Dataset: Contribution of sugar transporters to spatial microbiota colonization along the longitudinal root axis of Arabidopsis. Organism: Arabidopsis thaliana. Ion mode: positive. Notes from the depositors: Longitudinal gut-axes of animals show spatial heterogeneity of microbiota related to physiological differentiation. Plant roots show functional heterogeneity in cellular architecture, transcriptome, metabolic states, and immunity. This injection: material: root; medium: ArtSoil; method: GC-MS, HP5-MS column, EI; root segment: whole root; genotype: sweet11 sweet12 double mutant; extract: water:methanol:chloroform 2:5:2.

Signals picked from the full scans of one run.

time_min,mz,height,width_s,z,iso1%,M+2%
8.87,219.1,1.4e4,2,-,-,-
8.87,146.1,7.7e3,2,-,-,-
8.87,220.1,5.4e3,1,-,-,-
8.87,232.1,5.4e3,3,-,-,-
8.87,132.0,5.1e3,2,-,-,-
8.87,129.0,2.4e3,2,-,-,-
8.87,100.0,6.6e3,2,-,-,-
8.87,101.0,2.2e3,3,-,-,-
8.90,115.0,6.5e3,2,-,-,-
8.90,216.0,3.2e3,2,-,-,-
8.93,341.0,2.7e3,2,1,34,30
8.93,156.1,3.5e3,2,-,-,-
8.94,85.1,2.9e3,2,-,-,-
8.94,71.0,2.7e3,2,-,-,-
9.00,117.0,8.1e3,2,-,-,-
9.01,112.0,2.2e3,1,-,-,-
9.01,217.0,2.3e3,2,-,-,-
9.02,87.0,2.1e3,2,-,-,-
9.02,100.0,6.4e3,2,-,-,-
9.02,177.0,2.3e3,1,-,-,-
9.02,86.0,1.1e4,1,-,-,-
9.02,276.1,6.6e3,2,1,27,14
9.02,249.1,5.7e3,2,-,-,-
9.03,248.1,1.9e4,2,-,-,-
9.03,250.1,2.7e3,2,-,-,-
9.03,133.0,6.9e3,2,-,-,-
9.03,172.0,6.6e3,1,-,-,-
9.03,61.0,2.2e3,2,-,-,-
9.04,129.0,4.5e3,2,-,-,-
9.04,173.0,4.3e3,1,-,-,-
9.04,116.0,3.6e3,2,-,-,-
9.04,218.1,2.2e3,1,-,-,-
9.05,183.0,4.1e3,1,-,-,-
9.05,156.1,3.4e3,1,-,-,-
9.08,98.0,2.1e3,2,-,-,-
9.09,190.9,2.2e3,2,-,-,-
9.09,325.0,1.5e4,1,-,-,-
9.09,431.1,9.9e3,2,1,30,15
9.09,326.9,3.4e3,1,1,25,20
9.10,326.0,5.5e3,1,-,-,-
9.11,116.0,3.1e3,2,-,-,-
9.11,240.0,2.3e3,2,1,26,17
9.14,131.1,1.2e4,2,1,15,-
9.14,71.1,8.8e3,2,-,-,-
9.14,85.1,6.0e3,2,-,-,-
9.14,113.0,4.7e3,1,-,-,-
9.14,83.0,2.7e3,2,-,-,-
9.14,70.0,2.6e3,2,-,-,-
9.14,203.1,2.5e3,1,-,-,-
9.14,84.0,2.5e3,2,-,-,-
9.14,254.1,3.1e3,1,-,-,-
9.16,180.0,4.8e3,1,1,16,11
9.19,129.0,2.4e3,2,-,-,-
9.21,199.0,2.1e3,2,-,-,-
9.22,183.0,2.5e3,2,-,-,-
9.24,71.0,2.8e3,3,-,-,-
9.24,85.0,2.3e3,2,-,-,-
9.26,129.0,2.6e3,2,-,-,-
9.27,227.1,7.7e3,1,1,17,8
9.27,100.0,3.1e3,2,-,-,-
9.29,205.1,1.1e4,1,1,21,-
9.29,133.0,8.8e3,2,-,-,-
9.29,102.0,7.2e3,1,-,-,-
9.29,307.1,5.2e3,1,1,32,16
9.29,217.0,2.7e3,2,-,-,-
9.29,175.0,2.3e3,1,-,-,-
9.29,103.0,1.2e4,2,1,15,-
9.29,117.0,8.0e3,2,-,-,-
9.29,116.0,4.0e3,3,-,-,-
9.29,119.0,2.1e3,2,-,-,-
9.30,101.0,4.9e3,2,-,-,-
9.30,341.0,2.7e3,2,-,-,-
9.31,222.0,2.2e3,2,1,18,-
9.32,135.0,2.2e3,2,-,-,-
9.33,285.1,9.4e3,1,1,20,10
9.33,174.1,4.9e3,1,-,-,-
9.33,227.0,2.6e3,1,1,15,-
9.33,86.0,3.9e3,2,-,-,-
9.35,256.1,6.5e3,1,-,-,-
9.35,99.0,6.1e3,1,-,-,-
9.36,241.1,1.4e4,1,1,22,13
9.36,255.1,7.2e3,1,-,-,-
9.36,113.0,3.1e3,2,-,-,-
9.36,257.0,2.1e3,1,-,-,-
9.37,143.0,3.3e3,2,-,-,-
9.42,103.0,4.7e3,2,-,-,-
9.46,221.1,1.3e4,1,1,23,12
9.46,281.0,8.3e3,2,1,30,19
9.46,355.1,6.2e3,2,1,36,25
9.46,267.0,5.1e3,2,-,-,-
9.46,443.2,4.5e3,1,-,-,-
9.46,444.2,2.4e3,1,-,-,-
9.46,217.1,3.0e3,2,1,25,15
9.46,213.0,2.5e3,1,1,21,-
9.51,132.1,1.1e4,2,-,-,-
9.51,171.1,3.2e3,2,-,-,-
9.51,95.1,1.7e4,1,-,-,-
9.51,81.1,7.8e3,2,-,-,-
9.51,86.1,4.7e3,2,-,-,-
9.51,68.1,3.6e3,1,-,-,-
9.51,143.0,2.5e3,2,-,-,-
9.51,187.1,2.4e3,1,1,17,-
9.51,141.1,2.1e3,2,-,-,-
9.52,96.1,1.7e4,2,-,-,-
9.52,110.1,1.7e4,2,-,-,-
9.52,70.1,1.6e4,1,-,-,-
9.52,82.1,1.4e4,1,-,-,-
9.52,157.1,8.6e3,2,1,18,21
9.52,67.0,8.3e3,1,-,-,-
9.52,153.1,2.2e3,1,-,-,-
9.53,240.0,2.5e3,1,-,-,-
9.55,256.1,6.6e3,1,1,23,11
9.55,255.0,2.2e3,2,-,-,-
9.59,151.0,2.1e3,2,-,-,-
9.60,193.0,1.0e4,2,1,19,12
9.60,119.0,9.2e3,2,1,15,7
9.60,91.0,3.4e3,2,-,-,-
9.60,117.0,1.6e4,2,-,-,-
9.60,114.0,1.6e4,1,-,-,-
9.60,132.0,1.5e4,1,-,-,-
9.60,131.0,1.3e4,2,-,-,-
9.60,190.0,1.2e4,1,-,-,-
9.60,115.0,8.9e3,1,-,-,-
9.60,174.0,8.8e3,1,-,-,-
9.60,72.1,8.6e3,2,-,-,-
9.60,217.1,8.4e3,1,-,-,-
9.60,191.1,6.4e3,1,1,23,-
9.60,172.0,6.1e3,2,-,-,-
9.60,146.1,5.7e3,1,-,-,-
9.60,163.0,5.6e3,1,1,19,15
9.60,144.0,4.7e3,2,-,-,-
9.60,208.1,4.1e3,2,-,-,-
9.60,118.0,3.8e3,2,-,-,-
9.60,70.0,3.7e3,2,-,-,-
9.60,89.0,3.7e3,2,-,-,-
9.60,88.0,3.5e3,2,-,-,-
9.60,158.0,3.4e3,1,-,-,-
9.60,135.0,3.2e3,2,1,14,19
9.60,129.0,3.0e3,2,-,-,-
9.60,175.0,2.7e3,1,-,-,-
9.60,87.0,2.7e3,2,-,-,-
9.60,61.0,2.4e3,2,-,-,-
9.61,103.0,1.2e4,1,1,14,19
9.61,130.0,1.1e4,2,-,-,-
9.61,173.1,3.6e3,2,-,-,-
9.61,86.0,3.6e3,1,-,-,-
9.61,85.0,3.2e3,2,-,-,-
9.61,202.0,2.7e3,1,-,-,-
9.65,230.1,7.7e3,1,1,23,14
9.65,221.0,4.3e3,2,1,27,20
9.65,84.1,2.7e3,2,-,-,-
9.65,281.0,2.7e3,2,-,-,-
9.65,215.1,2.1e3,1,-,-,-
9.68,129.0,3.6e3,2,-,-,-
9.72,243.0,2.5e3,1,1,25,16
9.72,202.0,3.3e3,2,-,-,-
9.72,215.1,2.4e3,1,1,25,-
9.72,100.0,2.4e3,2,-,-,-
9.76,101.0,2.3e3,2,-,-,-
9.76,247.0,3.8e3,1,1,21,12
9.79,95.0,2.8e3,2,-,-,-
9.79,93.0,2.2e3,2,-,-,-
9.80,136.1,2.8e3,2,-,-,-
9.81,240.0,4.8e3,2,1,25,11
9.81,281.0,3.3e3,2,1,32,24
9.82,221.1,5.4e3,2,-,-,-
9.82,117.1,1.2e4,2,1,16,13
9.82,306.1,4.9e3,1,1,33,15
9.82,234.1,3.4e3,2,1,24,-
9.82,233.1,2.3e3,2,-,-,-
9.83,143.0,3.0e3,2,-,-,-
9.83,145.1,1.3e4,2,1,20,-
9.83,111.1,5.2e3,2,-,-,-
9.83,219.0,2.3e3,1,-,-,-
9.83,303.2,2.2e3,2,1,22,17
9.89,171.0,1.1e4,2,-,-,-
9.90,230.1,8.2e3,2,-,-,-
9.90,116.1,3.7e3,2,-,-,-
9.90,135.0,2.9e3,2,-,-,-
9.90,133.0,1.8e4,2,-,-,-
9.90,132.0,1.3e4,2,-,-,-
9.90,102.0,1.0e4,2,-,-,-
9.90,114.1,9.4e3,1,-,-,-
9.90,72.1,7.8e3,2,-,-,-
9.90,115.0,6.7e3,2,-,-,-
9.90,186.1,5.4e3,2,-,-,-
9.90,172.1,5.2e3,2,-,-,-
9.90,146.1,4.8e3,2,-,-,-
9.90,174.0,4.7e3,1,-,-,-
9.90,159.0,4.6e3,2,-,-,-
9.90,158.0,4.0e3,2,-,-,-
9.90,205.0,3.8e3,2,-,-,-
9.90,231.1,3.2e3,2,-,-,-
9.90,188.1,3.1e3,2,-,-,-
9.90,248.1,2.8e3,2,1,26,-
9.90,276.1,2.7e3,2,-,-,-
9.90,176.0,2.7e3,1,-,-,-
9.90,190.0,2.5e3,1,-,-,-
9.90,163.0,2.5e3,2,-,-,-
9.90,156.0,2.5e3,2,-,-,-
9.90,61.0,2.4e3,2,-,-,-
9.90,144.0,2.2e3,2,-,-,-
9.90,189.0,2.1e3,1,-,-,-
9.90,204.1,1.0e4,1,-,-,-
9.90,191.0,8.5e3,1,1,21,13
9.90,103.0,7.7e3,2,-,-,-
9.90,86.0,5.8e3,2,-,-,-
9.90,160.0,3.9e3,2,-,-,-
9.90,216.1,3.2e3,2,-,-,-
9.90,168.0,2.3e3,2,-,-,-
9.91,87.1,7.4e3,2,-,-,-
9.91,98.0,3.7e3,2,-,-,-
9.91,112.0,3.1e3,2,-,-,-
9.91,85.1,1.8e4,1,-,-,-
9.91,99.1,6.2e3,2,-,-,-
9.91,84.0,5.8e3,2,-,-,-
9.91,83.0,5.1e3,2,-,-,-
9.91,70.1,5.0e3,2,-,-,-
9.91,113.1,4.2e3,2,-,-,-
9.91,126.0,3.8e3,2,-,-,-
9.91,173.0,2.4e3,3,-,-,-
9.91,228.1,7.8e3,1,1,21,-
9.91,157.0,4.7e3,1,-,-,-
9.91,89.0,4.4e3,2,-,-,-
9.91,97.0,4.1e3,2,-,-,-
9.91,198.2,3.6e3,2,-,-,-
9.91,141.1,2.5e3,2,-,-,-
9.92,154.0,3.2e3,2,-,-,-
9.94,142.0,3.7e3,2,-,-,-
9.95,174.0,5.2e3,1,1,22,-
9.97,128.0,3.1e3,2,-,-,-
9.98,181.0,3.3e3,1,1,21,-
9.99,337.1,3.6e3,1,1,30,-
9.99,153.0,2.7e3,1,-,-,-
9.99,156.0,2.6e3,2,-,-,-
9.99,238.0,2.1e3,1,-,-,-
9.99,283.1,7.7e3,2,1,24,11
9.99,339.0,2.6e3,2,1,28,24
9.99,205.0,2.4e3,2,-,-,-
9.99,355.1,1.4e4,1,1,38,23
9.99,267.0,1.3e4,2,1,24,19
9.99,443.2,7.0e3,1,-,-,-
9.99,261.1,5.9e3,2,1,22,12
9.99,191.0,4.5e3,2,-,-,-
9.99,444.1,3.6e3,1,-,-,-
9.99,158.0,3.4e3,2,-,-,-
10.00,239.1,4.1e3,2,1,23,14
10.00,254.1,3.3e3,2,-,-,-
10.01,146.1,3.6e3,3,-,-,-
10.03,128.1,6.2e3,2,-,-,-
10.03,143.1,5.4e3,2,-,-,-
10.03,219.1,2.6e3,2,-,-,-
10.04,72.1,1.1e4,2,-,-,-
10.04,114.1,8.4e3,2,-,-,-
10.04,111.1,6.9e3,2,-,-,-
10.04,117.0,4.3e3,2,-,-,-
10.04,71.1,2.6e3,3,-,-,-
10.04,95.0,2.6e3,2,-,-,-
10.04,145.1,1.5e4,2,-,-,-
10.04,303.2,2.9e3,1,1,19,-
10.04,115.0,2.5e3,3,-,-,-
10.05,243.1,2.8e3,1,-,-,-
10.05,100.0,2.8e3,2,-,-,-
10.06,174.1,2.4e3,2,-,-,-
10.06,139.0,2.3e3,2,-,-,-
10.07,181.0,2.2e3,2,-,-,-
10.07,220.1,1.3e4,2,1,25,10
10.07,154.1,4.5e3,2,-,-,-
10.07,102.0,2.6e3,2,-,-,-
10.07,275.1,2.2e3,2,-,-,-
10.08,130.0,8.8e3,2,-,-,-
10.08,97.1,2.8e3,2,-,-,-
10.08,129.0,8.1e3,2,-,-,-
10.08,141.1,5.3e3,2,-,-,-
10.08,83.1,2.2e3,2,-,-,-
10.08,143.1,5.5e3,2,-,-,-
10.08,104.0,4.7e3,2,-,-,-
10.08,159.1,4.1e3,1,-,-,-
10.08,125.0,2.1e3,1,-,-,-
10.09,61.0,2.6e3,2,1,10,-
10.14,97.1,2.7e3,2,-,-,-
10.14,141.0,2.3e3,2,-,-,-
10.14,143.0,4.1e3,2,-,-,-
10.14,129.0,2.2e3,2,-,-,-
10.15,103.0,7.7e3,2,-,-,-
10.15,219.1,4.8e3,2,-,-,-
10.15,229.0,2.7e3,2,-,-,-
10.15,229.1,3.2e3,1,1,26,-
10.17,114.1,5.7e3,2,-,-,-
10.17,72.1,3.8e3,2,-,-,-
10.21,373.1,1.5e4,2,1,32,20
10.21,185.1,2.4e3,1,-,-,-
10.22,74.0,5.8e3,2,-,-,-
10.22,129.1,3.0e3,2,-,-,-
10.22,146.0,2.5e3,2,-,-,-
10.22,130.0,1.8e4,2,-,-,-
10.22,117.0,1.3e4,2,1,16,12
10.22,116.1,1.3e4,1,-,-,-
10.22,245.0,6.3e3,1,1,25,13
10.22,234.1,3.6e3,1,1,26,-
10.22,144.0,2.4e3,2,-,-,-
10.22,202.0,2.3e3,2,-,-,-
10.22,159.0,2.3e3,2,-,-,-
10.22,220.0,2.2e3,2,-,-,-
10.22,100.0,2.9e3,2,-,-,-
10.24,102.0,4.2e3,2,-,-,-
10.24,125.0,2.3e3,2,-,-,-
10.25,218.0,4.8e3,1,1,25,-
10.25,162.0,2.2e3,2,-,-,-
10.27,210.9,2.7e3,2,1,23,-
10.27,227.0,2.2e3,2,-,-,-
10.27,228.0,4.1e3,2,1,17,-
10.29,248.1,1.9e4,2,1,28,13
10.29,290.1,6.2e3,1,1,29,17
10.29,133.0,3.5e3,4,-,-,-
10.29,86.0,3.2e3,2,-,-,-
10.29,100.0,2.9e3,2,-,-,-
10.33,129.1,2.8e3,2,-,-,-
10.33,185.1,2.2e3,2,-,-,-
10.33,257.0,2.2e3,2,1,21,15
10.36,350.1,2.4e3,1,1,28,-
10.38,142.1,2.9e3,2,-,-,-
10.38,129.1,3.2e3,2,-,-,-
10.39,70.0,2.8e3,2,-,-,-
10.39,159.0,2.3e3,1,-,-,-
10.44,257.1,4.5e3,1,-,-,-
10.45,142.0,4.5e3,1,-,-,-
10.46,85.0,2.3e3,2,-,-,-
10.46,71.0,2.2e3,2,-,-,-
10.46,243.1,1.8e4,2,1,20,12
10.49,156.0,2.6e3,2,-,-,-
10.51,146.0,2.2e3,2,-,-,-
10.51,129.0,2.7e3,2,-,-,-
10.52,229.1,9.1e3,2,1,21,12
10.52,117.0,6.7e3,2,-,-,-
10.52,132.0,3.2e3,2,-,-,-
10.54,218.1,4.5e3,2,1,24,23
10.54,142.0,3.9e3,2,-,-,-
10.56,71.1,4.0e3,3,-,-,-
10.56,85.1,3.4e3,3,-,-,-
10.57,184.0,4.3e3,3,-,-,-
10.58,224.0,1.0e4,1,1,19,-
10.58,283.1,6.9e3,2,1,26,13
10.58,337.1,4.2e3,1,1,33,12
10.58,352.1,3.0e3,1,1,24,-
10.58,111.0,2.4e3,2,-,-,-
10.58,70.0,2.2e3,3,-,-,-
10.58,129.1,8.9e3,2,-,-,-
10.58,157.0,5.5e3,2,1,14,-
10.58,83.0,2.4e3,2,-,-,-
10.60,128.0,4.5e3,2,-,-,-
10.60,252.0,4.5e3,2,-,-,-
10.60,243.1,3.0e3,2,-,-,-
10.60,209.0,2.7e3,2,1,22,-
10.60,100.0,2.1e3,4,-,-,-
10.61,115.0,2.8e3,2,-,-,-
10.62,174.1,2.3e3,2,-,-,-
10.63,171.1,8.8e3,2,-,-,-
10.63,218.1,7.3e3,2,-,-,-
10.63,130.0,7.3e3,2,-,-,-
10.63,332.2,4.4e3,1,-,-,-
10.63,347.2,3.7e3,1,-,-,-
10.63,219.1,2.6e3,2,-,-,-
10.63,172.0,2.2e3,2,-,-,-
10.64,221.0,2.3e3,1,-,-,-
10.64,350.1,1.3e4,2,1,38,24
10.64,262.0,2.2e3,2,-,-,-
10.72,255.1,7.0e3,1,1,26,20
10.72,269.1,2.2e3,1,-,-,-
10.73,70.1,3.5e3,1,-,-,-
10.73,210.9,3.3e3,1,1,15,11
10.73,299.0,3.0e3,2,1,23,14
10.78,139.0,4.6e3,2,-,-,-
10.78,229.1,4.4e3,2,1,26,17
10.78,103.0,4.3e3,2,-,-,-
10.79,179.0,8.0e3,2,1,16,20
10.79,253.0,7.8e3,2,1,21,13
10.79,133.0,4.8e3,2,-,-,-
10.79,227.0,4.1e3,2,1,20,-
10.79,269.0,2.5e3,1,1,24,-
10.79,243.0,4.6e3,1,1,20,-
10.79,225.0,3.5e3,1,1,25,-
10.82,142.0,6.1e3,2,1,16,-
10.82,206.0,5.0e3,2,-,-,-
10.82,283.1,3.3e3,2,1,26,13
10.82,337.1,2.9e3,2,1,26,16
10.82,352.1,2.4e3,1,1,27,-
10.83,100.0,3.9e3,2,-,-,-
10.83,243.0,2.7e3,2,1,24,-
10.87,131.0,1.0e4,2,-,-,-
10.88,173.0,2.1e3,2,-,-,-
10.89,326.9,1.1e4,2,1,37,25
10.89,503.2,6.8e3,2,1,47,-
10.89,341.0,5.9e3,2,1,35,27
10.89,416.0,4.3e3,2,-,-,-
10.89,505.1,2.5e3,2,1,41,19
10.90,415.1,8.1e3,2,-,-,-
10.90,399.0,4.0e3,2,1,35,-
10.90,417.0,2.8e3,2,1,34,12
10.90,271.1,7.1e3,1,1,17,10
